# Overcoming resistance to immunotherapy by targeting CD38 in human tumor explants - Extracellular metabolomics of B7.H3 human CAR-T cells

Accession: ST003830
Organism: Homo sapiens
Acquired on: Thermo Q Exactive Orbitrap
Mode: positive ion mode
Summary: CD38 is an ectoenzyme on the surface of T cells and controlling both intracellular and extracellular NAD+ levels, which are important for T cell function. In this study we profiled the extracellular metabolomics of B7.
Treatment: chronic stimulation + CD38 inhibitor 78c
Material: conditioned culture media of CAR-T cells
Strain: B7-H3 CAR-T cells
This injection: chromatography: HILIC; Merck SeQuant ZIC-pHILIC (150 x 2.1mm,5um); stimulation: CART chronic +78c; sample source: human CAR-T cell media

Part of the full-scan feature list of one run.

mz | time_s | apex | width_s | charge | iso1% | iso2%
539.847 | 1066 | 1.0e6 | 18 | - | - | -
667.793 | 1066 | 9.8e5 | 13 | - | - | -
866.726 | 1066 | 9.7e5 | 24 | - | - | -
888.740 | 1066 | 8.0e5 | 21 | 1 | 61 | -
751.774 | 1066 | 7.2e5 | 15 | - | - | -
793.766 | 1066 | 6.7e5 | 19 | - | - | -
678.815 | 1066 | 6.6e5 | 24 | - | - | -
292.921 | 1066 | 6.6e5 | 29 | - | - | -
812.304 | 1066 | 5.8e5 | 23 | - | - | -
926.785 | 1066 | 5.8e5 | 23 | - | - | -
896.286 | 1066 | 5.6e5 | 19 | - | - | -
815.748 | 1066 | 5.6e5 | 17 | - | - | -
837.722 | 1066 | 5.5e5 | 14 | - | - | -
718.833 | 1066 | 4.7e5 | 26 | - | - | -
75.201 | 1066 | 4.4e5 | 24 | - | - | -
73.196 | 1066 | 4.3e5 | 24 | - | - | -
811.803 | 1067 | 2.3e6 | 22 | - | - | -
833.785 | 1067 | 2.0e6 | 19 | - | - | -
425.868 | 1067 | 1.8e6 | 23 | - | - | -
655.833 | 1067 | 1.5e6 | 23 | 1 | 43 | -
685.829 | 1067 | 1.4e6 | 22 | - | - | -
571.851 | 1067 | 1.4e6 | 18 | - | - | -
487.868 | 1067 | 1.1e6 | 26 | - | - | -
633.851 | 1067 | 1.0e6 | 22 | - | - | -
848.720 | 1067 | 8.3e5 | 23 | - | - | -
102.974 | 1067 | 8.3e5 | 23 | - | - | -
488.870 | 1067 | 8.1e5 | 16 | - | - | -
527.887 | 1067 | 7.3e5 | 30 | - | - | -
477.847 | 1067 | 6.0e5 | 13 | - | - | -
253.932 | 1067 | 5.8e5 | 22 | - | - | -
442.875 | 1067 | 5.1e5 | 26 | - | - | -
919.740 | 1067 | 4.3e5 | 21 | - | - | -
770.813 | 1067 | 4.3e5 | 11 | - | - | -
843.303 | 1067 | 4.2e5 | 10 | - | - | -
696.849 | 1067 | 3.8e5 | 14 | - | - | -
72.757 | 1067 | 3.6e5 | 24 | - | - | -
105.042 | 1068 | 2.1e6 | 27 | - | - | -
749.802 | 1068 | 1.9e6 | 22 | - | - | -
862.811 | 1068 | 1.0e6 | 22 | - | - | -
549.869 | 1068 | 1.0e6 | 14 | - | - | -
824.766 | 1068 | 9.9e5 | 11 | - | - | -
731.753 | 1068 | 8.2e5 | 22 | - | - | -
104.008 | 1068 | 7.3e5 | 27 | - | - | -
948.765 | 1068 | 7.2e5 | 18 | - | - | -
234.902 | 1068 | 6.7e5 | 26 | - | - | -
979.768 | 1068 | 6.0e5 | 6 | - | - | -
442.901 | 1068 | 5.3e5 | 29 | - | - | -
234.824 | 1068 | 4.7e5 | 18 | - | - | -
907.277 | 1068 | 4.5e5 | 18 | - | - | -
275.032 | 1068 | 4.2e5 | 24 | - | - | -
186.957 | 1068 | 3.8e5 | 19 | - | - | -
528.857 | 1068 | 3.6e5 | 14 | - | - | -
853.794 | 1069 | 1.8e6 | 24 | - | - | -
950.739 | 1069 | 1.1e6 | 24 | - | - | -
699.796 | 1069 | 1.0e6 | 22 | - | - | -
169.950 | 1069 | 9.9e5 | 30 | - | - | -
128.938 | 1069 | 8.6e5 | 18 | - | - | -
128.970 | 1069 | 8.1e5 | 27 | - | - | -
243.287 | 1069 | 7.9e5 | 25 | - | - | -
834.287 | 1069 | 4.8e5 | 21 | - | - | -
128.914 | 1071 | 1.9e6 | 10 | - | - | -
403.886 | 1071 | 1.7e6 | 24 | - | - | -
823.797 | 1071 | 1.1e6 | 23 | - | - | -
937.777 | 1071 | 1.0e6 | 10 | - | - | -
781.304 | 1071 | 7.0e5 | 19 | - | - | -
783.778 | 1071 | 6.2e5 | 25 | - | - | -
634.850 | 1071 | 4.5e5 | 23 | - | - | -
695.850 | 1071 | 3.8e5 | 11 | - | - | -
84.964 | 1071 | 3.6e5 | 25 | - | - | -
236.922 | 1072 | 3.2e6 | 31 | - | - | -
274.926 | 1072 | 1.5e6 | 31 | - | - | -
519.839 | 1072 | 9.4e5 | 23 | - | - | -
637.796 | 1072 | 9.4e5 | 24 | - | - | -
674.838 | 1072 | 9.1e5 | 24 | - | - | -
959.757 | 1072 | 7.6e5 | 8 | - | - | -
572.851 | 1072 | 6.6e5 | 30 | - | - | -
504.850 | 1072 | 6.0e5 | 19 | - | - | -
660.779 | 1072 | 5.7e5 | 9 | - | - | -
234.821 | 1072 | 4.1e5 | 19 | - | - | -
666.323 | 1072 | 3.9e5 | 22 | - | - | -
876.275 | 1072 | 3.7e5 | 19 | - | - | -
128.960 | 1073 | 2.9e6 | 29 | - | - | -
234.905 | 1073 | 1.8e6 | 32 | - | - | -
594.805 | 1073 | 9.6e5 | 25 | - | - | -
435.855 | 1073 | 7.0e5 | 18 | - | - | -
822.741 | 1073 | 6.0e5 | 21 | - | - | -
510.852 | 1073 | 5.8e5 | 26 | - | - | -
128.969 | 1074 | 6.2e5 | 18 | - | - | -
877.746 | 1074 | 4.8e5 | 7 | - | - | -
248.931 | 1074 | 4.1e5 | 34 | - | - | -
169.980 | 1075 | 8.5e5 | 36 | - | - | -
297.921 | 1075 | 5.5e5 | 32 | - | - | -
234.930 | 1076 | 1.6e6 | 14 | - | - | -
404.887 | 1076 | 8.2e5 | 27 | - | - | -
212.033 | 1077 | 6.5e5 | 17 | - | - | -
128.949 | 1081 | 3.7e6 | 18 | - | - | -
900.767 | 1081 | 6.1e5 | 8 | - | - | -
777.798 | 1081 | 5.3e5 | 6 | - | - | -
502.813 | 1082 | 3.4e6 | 10 | - | - | -
546.803 | 1082 | 1.7e6 | 10 | - | - | -
674.748 | 1082 | 1.1e6 | 10 | - | - | -
838.767 | 1082 | 8.0e5 | 8 | - | - | -
798.750 | 1082 | 7.4e5 | 9 | - | - | -
736.749 | 1082 | 7.2e5 | 9 | - | - | -
816.786 | 1082 | 7.1e5 | 9 | - | - | -
820.732 | 1082 | 6.3e5 | 10 | - | - | -
776.767 | 1082 | 5.9e5 | 7 | - | - | -
714.740 | 1082 | 4.4e5 | 10 | - | - | -
758.730 | 1082 | 4.2e5 | 7 | - | - | -
568.785 | 1083 | 3.5e6 | 10 | 1 | 5 | 9
586.822 | 1083 | 1.6e6 | 10 | - | - | -
608.803 | 1083 | 1.6e6 | 10 | - | - | -
692.785 | 1083 | 1.5e6 | 9 | - | - | -
630.785 | 1083 | 1.3e6 | 9 | - | - | -
652.767 | 1083 | 1.2e6 | 9 | - | - | -
714.767 | 1083 | 1.2e6 | 10 | - | - | -
754.785 | 1083 | 7.4e5 | 9 | - | - | -
922.750 | 1083 | 7.0e5 | 7 | - | - | -
144.921 | 1083 | 6.0e5 | 7 | - | - | -
780.712 | 1083 | 4.7e5 | 9 | - | - | -
440.839 | 1084 | 3.4e6 | 11 | 1 | 5 | 7
502.839 | 1084 | 2.1e6 | 11 | - | - | -
480.857 | 1084 | 2.0e6 | 10 | - | - | -
524.821 | 1084 | 2.0e6 | 10 | 1 | 10 | -
670.804 | 1084 | 1.6e6 | 9 | - | - | -
648.822 | 1084 | 1.5e6 | 10 | - | - | -
608.777 | 1084 | 1.4e6 | 10 | - | - | -
564.839 | 1084 | 1.2e6 | 11 | - | - | -
732.804 | 1084 | 1.2e6 | 9 | - | - | -
83.060 | 1084 | 1.1e6 | 23 | - | - | -
128.994 | 1084 | 5.2e5 | 8 | - | - | -
626.840 | 1084 | 5.0e5 | 7 | - | - | -
710.821 | 1084 | 4.2e5 | 8 | - | - | -
854.740 | 1084 | 3.8e5 | 10 | - | - | -
224.913 | 1085 | 3.4e6 | 11 | - | - | -
268.902 | 1085 | 2.6e6 | 13 | - | - | -
330.877 | 1085 | 1.6e6 | 11 | - | - | -
542.858 | 1085 | 1.5e6 | 11 | - | - | -
374.867 | 1085 | 1.1e6 | 11 | - | - | -
436.841 | 1085 | 1.1e6 | 10 | - | - | -
730.742 | 1085 | 7.2e5 | 8 | - | - | -
646.759 | 1085 | 6.7e5 | 10 | - | - | -
144.933 | 1085 | 6.6e5 | 11 | - | - | -
770.759 | 1085 | 5.8e5 | 10 | - | - | -
814.723 | 1085 | 5.3e5 | 5 | - | - | -
832.759 | 1085 | 4.6e5 | 7 | - | - | -
336.872 | 1085 | 4.4e5 | 8 | - | - | -
128.938 | 1085 | 4.3e5 | 8 | - | - | -
752.722 | 1085 | 3.8e5 | 9 | - | - | -
518.787 | 1087 | 1.9e6 | 10 | - | - | -
312.892 | 1087 | 1.6e6 | 13 | - | - | -
584.759 | 1087 | 1.5e6 | 10 | - | - | -
228.910 | 1087 | 9.6e5 | 15 | - | - | -
708.759 | 1087 | 9.1e5 | 8 | - | - | -
562.777 | 1087 | 8.9e5 | 10 | - | - | -
80.954 | 1087 | 8.5e5 | 8 | - | - | -
624.776 | 1087 | 8.1e5 | 10 | - | - | -
686.777 | 1087 | 8.0e5 | 10 | - | - | -
624.750 | 1087 | 7.1e5 | 8 | - | - | -
668.741 | 1087 | 5.3e5 | 9 | - | - | -
690.722 | 1087 | 4.9e5 | 8 | - | - | -
140.972 | 1087 | 3.5e5 | 28 | - | - | -
478.795 | 1088 | 3.6e6 | 12 | 1 | 7 | 17
456.813 | 1088 | 1.6e6 | 10 | - | - | -
186.918 | 1088 | 1.3e6 | 12 | - | - | -
540.795 | 1088 | 9.3e5 | 10 | - | - | -
664.796 | 1088 | 7.6e5 | 8 | - | - | -
602.796 | 1088 | 7.3e5 | 12 | - | - | -
346.851 | 1088 | 5.4e5 | 10 | - | - | -
662.733 | 1088 | 3.6e5 | 9 | - | - | -
434.831 | 1089 | 1.8e6 | 12 | - | - | -
496.831 | 1089 | 1.1e6 | 13 | - | - | -
518.813 | 1089 | 1.0e6 | 10 | - | - | -
558.831 | 1089 | 9.1e5 | 13 | - | - | -
600.733 | 1089 | 8.3e5 | 8 | - | - | -
580.814 | 1089 | 7.7e5 | 10 | - | - | -
328.866 | 1089 | 7.4e5 | 15 | - | - | -
240.886 | 1089 | 5.6e5 | 16 | - | - | -
640.750 | 1089 | 4.7e5 | 12 | - | - | -
748.777 | 1089 | 4.5e5 | 11 | - | - | -
702.751 | 1089 | 4.1e5 | 12 | - | - | -
684.715 | 1089 | 3.8e5 | 7 | - | - | -
452.815 | 1089 | 3.6e5 | 9 | - | - | -
388.804 | 1090 | 3.2e6 | 14 | 1 | 5 | 22
350.848 | 1090 | 2.8e6 | 13 | 1 | 5 | 15
428.797 | 1090 | 2.3e6 | 13 | 1 | 4 | 25
494.769 | 1090 | 2.0e6 | 12 | - | - | -
202.892 | 1090 | 1.1e6 | 15 | - | - | -
510.743 | 1090 | 9.1e5 | 15 | - | - | -
472.787 | 1090 | 8.7e5 | 10 | - | - | -
284.876 | 1090 | 8.7e5 | 14 | - | - | -
534.761 | 1090 | 7.9e5 | 12 | - | - | -
534.787 | 1090 | 5.2e5 | 14 | - | - | -
596.787 | 1090 | 5.0e5 | 13 | - | - | -
144.935 | 1090 | 4.5e5 | 12 | - | - | -
618.769 | 1090 | 4.5e5 | 12 | - | - | -
496.767 | 1090 | 4.3e5 | 10 | - | - | -
244.884 | 1090 | 4.3e5 | 16 | - | - | -
578.751 | 1090 | 4.3e5 | 12 | - | - | -
616.706 | 1090 | 4.0e5 | 12 | - | - | -
450.805 | 1091 | 1.0e6 | 13 | - | - | -
556.769 | 1091 | 5.9e5 | 9 | - | - | -
512.805 | 1091 | 5.7e5 | 13 | - | - | -
574.806 | 1091 | 4.6e5 | 14 | - | - | -
550.736 | 1091 | 4.3e5 | 13 | - | - | -
680.769 | 1091 | 3.8e5 | 10 | - | - | -
366.822 | 1093 | 1.3e6 | 14 | - | - | -
132.102 | 1093 | 1.1e6 | 16 | - | - | -
488.761 | 1093 | 4.1e5 | 15 | - | - | -
338.806 | 1095 | 1.6e6 | 14 | - | - | -
404.778 | 1095 | 1.3e6 | 15 | - | - | -
444.771 | 1095 | 1.0e6 | 14 | - | - | -
382.796 | 1095 | 6.1e5 | 15 | - | - | -
466.779 | 1095 | 4.5e5 | 14 | - | - | -
406.776 | 1095 | 3.9e5 | 14 | - | - | -
260.858 | 1095 | 3.6e5 | 16 | - | - | -
216.868 | 1096 | 2.2e6 | 15 | - | - | -
96.928 | 1096 | 1.2e6 | 17 | - | - | -
340.804 | 1096 | 5.0e5 | 12 | - | - | -
218.866 | 1096 | 4.9e5 | 14 | - | - | -
344.840 | 1096 | 4.0e5 | 14 | - | - | -
428.821 | 1096 | 3.7e5 | 14 | - | - | -
300.812 | 1097 | 5.8e5 | 14 | - | - | -
160.910 | 1097 | 3.6e5 | 8 | - | - | -
298.813 | 1098 | 2.1e6 | 14 | - | - | -
354.780 | 1098 | 3.9e5 | 12 | - | - | -
130.159 | 1099 | 1.6e6 | 25 | - | - | -
250.051 | 1102 | 2.7e6 | 34 | 1 | 8 | 8
88.076 | 1102 | 5.9e5 | 21 | - | - | -
210.089 | 1102 | 5.0e5 | 32 | 1 | 13 | -
83.060 | 1104 | 2.9e6 | 5 | 1 | 4 | -
124.087 | 1104 | 1.9e6 | 5 | - | - | -
105.042 | 1104 | 1.1e6 | 5 | - | - | -
79.990 | 1104 | 8.2e5 | 5 | - | - | -
81.045 | 1104 | 4.4e5 | 8 | - | - | -
146.926 | 1106 | 1.2e6 | 11 | - | - | -
360.170 | 1110 | 9.5e5 | 25 | 2 | 35 | -
147.076 | 1118 | 5.9e5 | 5 | - | - | -
356.856 | 1122 | 6.3e5 | 27 | - | - | -
544.247 | 1122 | 4.1e5 | 93 | 1 | 28 | -
396.849 | 1122 | 4.1e5 | 24 | - | - | -
274.910 | 1129 | 1.2e6 | 42 | - | - | -
234.918 | 1130 | 1.5e6 | 51 | 1 | 3 | -
340.882 | 1130 | 5.6e5 | 41 | - | - | -
124.087 | 1142 | 2.8e6 | 5 | - | - | -
144.928 | 1144 | 2.2e6 | 35 | - | - | -
149.024 | 1150 | 5.9e5 | 96 | 1 | 10 | -
327.651 | 1153 | 4.0e5 | 82 | - | - | -
685.282 | 1156 | 1.6e6 | 29 | 1 | 28 | 9
707.265 | 1156 | 3.7e5 | 28 | 1 | 29 | -
234.077 | 1157 | 1.9e6 | 54 | 1 | 8 | -
176.092 | 1157 | 5.4e5 | 40 | - | - | -
448.689 | 1157 | 5.0e5 | 23 | 2 | 49 | -
510.199 | 1157 | 3.8e5 | 34 | - | - | -
214.091 | 1163 | 6.6e5 | 95 | 1 | 10 | -
158.093 | 1163 | 4.8e5 | 67 | - | - | -
104.071 | 1166 | 1.4e6 | 82 | - | - | -
74.097 | 1166 | 6.5e5 | 108 | - | - | -
144.066 | 1166 | 5.1e5 | 124 | - | - | -
116.071 | 1166 | 4.5e5 | 123 | - | - | -
171.113 | 1174 | 3.1e6 | 79 | 1 | 10 | 7
130.159 | 1175 | 2.5e6 | 96 | 1 | 10 | -
222.109 | 1175 | 2.1e6 | 20 | 1 | 9 | -
146.165 | 1175 | 1.3e6 | 111 | 1 | 9 | -
202.217 | 1175 | 1.1e6 | 118 | - | - | -
337.172 | 1175 | 9.9e5 | 5 | 1 | 13 | -
152.047 | 1175 | 6.0e5 | 96 | - | - | -
158.154 | 1175 | 5.7e5 | 114 | - | - | -
228.196 | 1175 | 5.3e5 | 96 | - | - | -
202.180 | 1175 | 5.1e5 | 117 | - | - | -
125.071 | 1175 | 4.1e5 | 112 | - | - | -
109.101 | 1175 | 4.0e5 | 96 | - | - | -
200.201 | 1175 | 3.9e5 | 124 | 1 | 13 | -
194.115 | 1175 | 3.8e5 | 8 | - | - | -
126.055 | 1180 | 4.7e5 | 125 | - | - | -
132.066 | 1180 | 4.3e5 | 111 | - | - | -
296.926 | 1181 | 4.3e5 | 63 | - | - | -
172.133 | 1185 | 2.4e6 | 101 | - | - | -
114.092 | 1185 | 1.5e6 | 93 | - | - | -
119.040 | 1185 | 5.2e5 | 82 | - | - | -
190.108 | 1185 | 4.8e5 | 82 | - | - | -
168.138 | 1185 | 4.7e5 | 95 | - | - | -
128.107 | 1185 | 3.8e5 | 96 | - | - | -
143.040 | 1186 | 1.7e6 | 82 | - | - | -
239.139 | 1186 | 1.5e6 | 94 | 1 | 14 | -
156.077 | 1186 | 1.4e6 | 83 | - | - | -
194.085 | 1186 | 5.5e5 | 93 | - | - | -
197.017 | 1186 | 4.8e5 | 71 | - | - | -
130.050 | 1187 | 3.6e5 | 92 | - | - | -
98.071 | 1188 | 1.0e6 | 8 | - | - | -
374.904 | 1191 | 6.9e5 | 51 | - | - | -
123.040 | 1195 | 8.0e5 | 94 | 1 | 12 | 15
164.067 | 1195 | 5.5e5 | 84 | - | - | -
222.128 | 1197 | 6.6e5 | 39 | - | - | -
198.001 | 1199 | 3.8e5 | 71 | - | - | -
